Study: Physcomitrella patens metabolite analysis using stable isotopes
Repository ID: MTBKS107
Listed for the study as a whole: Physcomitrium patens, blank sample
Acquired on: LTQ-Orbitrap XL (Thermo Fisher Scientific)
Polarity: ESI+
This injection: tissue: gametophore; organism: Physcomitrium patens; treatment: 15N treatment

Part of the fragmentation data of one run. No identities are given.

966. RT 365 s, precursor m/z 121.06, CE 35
{75.00, 968};{103.06, 1000}

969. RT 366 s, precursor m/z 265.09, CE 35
{89.03, 66};{122.09, 567};{135.05, 1000};{144.04, 298}
{149.18, 43};{247.16, 36}

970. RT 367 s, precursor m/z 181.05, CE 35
{62.98, 282};{137.02, 1000}

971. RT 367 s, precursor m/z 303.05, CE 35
{169.06, 30};{173.01, 1000};{285.01, 658}

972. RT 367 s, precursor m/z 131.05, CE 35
{85.00, 1000}

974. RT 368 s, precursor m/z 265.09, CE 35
{89.10, 71};{122.10, 630};{123.18, 45};{134.05, 74}
{135.15, 1000};{136.13, 36};{144.06, 325};{149.08, 51}
{246.99, 55}

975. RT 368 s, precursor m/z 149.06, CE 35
{103.02, 188};{131.02, 1000}

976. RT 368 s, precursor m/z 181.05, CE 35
{63.04, 266};{136.96, 1000}

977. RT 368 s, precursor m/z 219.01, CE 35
{100.90, 1000};{157.02, 173};{173.13, 35};{201.08, 33}

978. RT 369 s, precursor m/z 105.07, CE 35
{87.01, 1000}

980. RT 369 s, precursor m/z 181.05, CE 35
{63.00, 294};{136.00, 106};{136.99, 1000}

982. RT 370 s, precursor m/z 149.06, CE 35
{103.05, 172};{131.03, 1000}

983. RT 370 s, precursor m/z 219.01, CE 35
{100.96, 1000};{157.04, 188};{173.16, 48};{201.18, 39}

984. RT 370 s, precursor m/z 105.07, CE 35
{86.96, 1000}

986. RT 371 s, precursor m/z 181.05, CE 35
{63.03, 324};{136.17, 136};{137.05, 1000}

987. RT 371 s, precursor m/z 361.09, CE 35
{137.03, 42};{181.03, 1000}

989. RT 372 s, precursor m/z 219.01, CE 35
{100.98, 1000};{157.01, 175}

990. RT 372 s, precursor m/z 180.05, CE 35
{62.04, 251};{62.95, 236};{136.00, 1000};{136.96, 367}

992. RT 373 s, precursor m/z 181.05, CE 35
{62.97, 331};{136.00, 115};{137.00, 1000}

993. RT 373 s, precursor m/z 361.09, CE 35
{137.01, 42};{181.10, 1000}

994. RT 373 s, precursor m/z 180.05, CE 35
{61.97, 211};{63.01, 245};{135.98, 1000};{137.04, 356}

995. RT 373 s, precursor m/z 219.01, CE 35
{100.95, 1000};{157.05, 200}

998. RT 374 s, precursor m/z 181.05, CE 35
{62.25, 31};{63.01, 290};{136.01, 118};{137.02, 1000}

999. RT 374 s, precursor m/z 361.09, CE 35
{137.11, 41};{181.06, 1000}

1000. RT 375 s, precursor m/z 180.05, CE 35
{61.99, 202};{63.05, 222};{135.98, 1000};{137.07, 389}

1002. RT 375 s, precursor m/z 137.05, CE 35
{62.98, 778};{92.99, 529};{118.97, 1000}

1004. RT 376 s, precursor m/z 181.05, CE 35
{63.00, 308};{135.98, 113};{137.00, 1000}

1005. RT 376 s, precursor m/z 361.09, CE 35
{137.11, 48};{180.97, 1000}

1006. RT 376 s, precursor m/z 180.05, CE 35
{62.00, 187};{63.00, 145};{134.07, 34};{136.00, 1000}
{137.14, 315}

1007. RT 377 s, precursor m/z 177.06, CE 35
{60.98, 283};{134.00, 1000}
